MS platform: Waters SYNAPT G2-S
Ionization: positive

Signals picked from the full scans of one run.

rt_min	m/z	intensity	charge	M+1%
12.81	887.563	2.7e2	-	-
12.81	604.533	2.7e2	-	-
12.81	581.320	2.4e2	-	-
12.81	493.387	4.1e2	-	-
12.81	393.308	4.1e2	-	-
12.81	341.093	4.1e2	-	-
12.81	761.598	3.5e2	-	-
12.81	578.515	3.4e2	-	-
12.81	183.194	2.8e2	-	-
12.81	1157.803	2.8e2	-	-
12.81	627.534	2.6e2	-	-
12.81	570.417	2.3e2	-	-
12.82	204.086	4.1e2	-	-
12.82	945.776	2.8e2	-	-
12.82	855.586	2.6e2	-	-
12.82	816.570	2.5e2	-	-
12.82	941.719	2.4e2	-	-
12.82	580.536	4.7e2	-	-
12.82	686.554	3.7e2	-	-
12.82	467.298	3.1e2	-	-
12.82	798.627	3.0e2	-	-
12.82	375.252	2.8e2	-	-
12.82	605.477	2.6e2	-	-
12.82	804.598	2.4e2	-	-
12.82	886.720	2.3e2	-	-
12.82	603.533	5.3e2	-	-
12.82	580.324	4.5e2	-	-
12.82	772.615	4.1e2	-	-
12.82	632.568	3.8e2	-	-
12.82	655.566	3.1e2	1	59
12.82	642.517	2.9e2	-	-
12.82	279.234	2.8e2	-	-
12.82	951.730	2.7e2	-	-
12.82	657.515	2.6e2	-	-
12.82	760.580	2.5e2	-	-
12.83	817.577	3.6e2	-	-
12.83	730.933	3.5e2	-	-
12.83	397.295	3.2e2	-	-
12.83	89.060	2.8e2	-	-
12.83	384.334	4.5e2	-	-
12.83	787.589	3.1e2	-	-
12.83	957.688	2.9e2	-	-
12.83	688.527	2.9e2	-	-
12.83	457.348	4.8e2	-	-
12.83	595.359	4.3e2	-	-
12.83	360.364	3.8e2	-	-
12.83	937.735	3.5e2	-	-
12.83	926.713	3.4e2	-	-
12.83	296.188	2.9e2	-	-
12.84	458.349	4.9e2	-	-
12.84	369.350	4.7e2	-	-
12.84	678.479	3.5e2	-	-
12.84	783.577	3.3e2	-	-
12.84	812.546	3.2e2	-	-
12.84	853.659	2.8e2	-	-
12.84	280.263	2.7e2	-	-
12.84	768.657	2.3e2	-	-
12.84	1131.788	5.3e2	1	62
12.84	171.150	4.2e2	-	-
12.84	341.097	3.5e2	-	-
12.84	938.751	2.6e2	-	-
12.84	967.716	2.3e2	-	-
12.85	329.315	2.9e2	-	-
12.85	474.403	2.9e2	-	-
12.85	570.453	2.8e2	-	-
12.85	627.533	2.8e2	-	-
12.85	945.721	2.8e2	-	-
12.85	903.724	2.3e2	-	-
12.85	381.251	4.3e2	-	-
12.85	327.235	3.3e2	-	-
12.85	777.574	2.4e2	-	-
12.85	607.552	4.6e2	-	-
12.85	813.594	3.7e2	-	-
12.85	787.581	3.1e2	-	-
12.85	942.716	2.9e2	-	-
12.85	598.486	2.6e2	-	-
12.87	284.295	4.4e2	-	-
12.87	551.506	3.4e2	-	-
12.87	946.715	3.1e2	-	-
12.87	343.297	3.0e2	-	-
12.87	367.333	2.8e2	-	-
12.87	644.493	2.7e2	-	-
12.87	952.580	2.3e2	-	-
12.87	400.379	5.6e2	-	-
12.87	935.727	3.3e2	-	-
12.87	1034.379	3.2e2	-	-
12.87	655.563	3.0e2	-	-
12.87	953.737	2.8e2	-	-
12.87	111.092	4.2e2	-	-
12.87	501.377	3.5e2	-	-
12.87	554.463	3.1e2	-	-
12.87	449.370	2.9e2	-	-
12.87	497.424	2.9e2	-	-
12.87	171.150	2.9e2	-	-
12.87	323.174	2.7e2	-	-
12.87	354.287	2.5e2	-	-
12.88	452.394	5.0e2	-	-
12.88	925.697	5.0e2	-	-
12.88	326.377	4.5e2	-	-
12.88	614.488	4.3e2	-	-
12.88	883.690	3.0e2	-	-
12.88	788.580	2.4e2	-	-
12.88	944.729	2.4e2	-	-
12.88	313.275	4.0e2	-	-
12.88	885.716	3.8e2	-	-
12.88	813.611	3.7e2	-	-
12.88	559.289	3.7e2	-	-
12.88	413.288	3.6e2	-	-
12.88	656.569	3.2e2	-	-
12.88	373.346	2.5e2	-	-
12.88	731.429	2.2e2	-	-
12.89	761.584	4.2e2	-	-
12.89	468.386	3.5e2	-	-
12.89	819.642	3.3e2	-	-
12.89	794.679	3.3e2	-	-
12.89	827.632	3.1e2	-	-
12.89	959.721	3.0e2	-	-
12.89	436.370	2.4e2	-	-
12.89	887.567	4.6e2	-	-
12.89	766.531	4.3e2	-	-
12.89	771.619	3.4e2	-	-
12.89	443.338	3.3e2	-	-
12.89	971.670	3.2e2	-	-
12.89	983.702	2.4e2	-	-
12.89	799.551	2.3e2	-	-
12.89	623.296	4.4e2	-	-
12.89	449.375	4.2e2	-	-
12.89	324.326	4.0e2	-	-
12.89	941.690	3.8e2	-	-
12.89	279.232	3.6e2	-	-
12.89	519.401	3.0e2	-	-
12.89	551.330	2.8e2	-	-
12.89	327.233	2.7e2	-	-
12.89	764.641	2.7e2	-	-
12.89	813.557	2.6e2	-	-
12.90	927.706	5.0e2	-	-
12.90	1132.792	3.6e2	-	-
12.90	465.359	3.4e2	-	-
12.90	967.708	2.8e2	-	-
12.90	427.391	2.8e2	-	-
12.90	859.578	2.6e2	-	-
12.90	907.702	2.6e2	-	-
12.90	603.315	5.1e2	-	-
12.90	290.087	4.3e2	-	-
12.90	578.525	4.2e2	-	-
12.90	517.695	4.1e2	-	-
12.90	551.499	3.3e2	-	-
12.90	855.588	2.3e2	-	-
12.90	427.305	4.7e2	-	-
12.90	1188.516	4.4e2	-	-
12.90	407.338	3.2e2	-	-
12.90	351.255	3.0e2	-	-
12.90	617.514	3.0e2	-	-
12.90	945.714	2.4e2	-	-
12.91	350.255	4.3e2	-	-
12.91	941.709	4.2e2	-	-
12.91	622.794	3.2e2	-	-
12.91	397.294	2.9e2	-	-
12.91	820.595	2.7e2	-	-
12.91	926.687	2.7e2	-	-
12.91	956.727	2.5e2	-	-
12.91	884.704	2.3e2	-	-
12.91	678.472	5.0e2	-	-
12.91	951.728	3.6e2	-	-
12.91	954.736	3.6e2	-	-
12.91	449.370	3.6e2	-	-
12.91	935.726	3.5e2	-	-
12.91	347.316	3.4e2	-	-
12.91	591.428	2.7e2	-	-
12.91	769.595	2.5e2	-	-
12.91	908.552	2.4e2	-	-
12.92	634.449	3.5e2	-	-
12.92	458.352	2.9e2	-	-
12.92	731.435	2.4e2	-	-
12.92	780.670	4.7e2	-	-
12.92	580.535	4.3e2	-	-
12.92	937.752	3.8e2	-	-
12.92	788.595	3.5e2	-	-
12.92	595.353	3.3e2	-	-
12.92	678.479	3.2e2	-	-
12.92	930.731	3.2e2	-	-
12.92	465.354	3.0e2	-	-
12.92	619.316	3.0e2	-	-
12.92	955.707	2.9e2	-	-
12.92	657.578	2.6e2	-	-
12.92	192.159	2.4e2	-	-
12.92	604.535	2.3e2	-	-
12.92	594.764	5.2e2	-	-
12.92	685.551	3.1e2	-	-
12.92	776.469	2.3e2	-	-
12.92	491.371	2.3e2	-	-
12.93	393.309	4.2e2	-	-
12.93	787.581	4.1e2	-	-
12.93	468.376	3.7e2	-	-
12.93	798.629	3.6e2	-	-
12.93	951.711	3.6e2	-	-
12.93	559.288	2.5e2	-	-
12.93	187.144	3.7e2	-	-
12.93	479.395	3.5e2	-	-
12.93	329.317	3.4e2	-	-
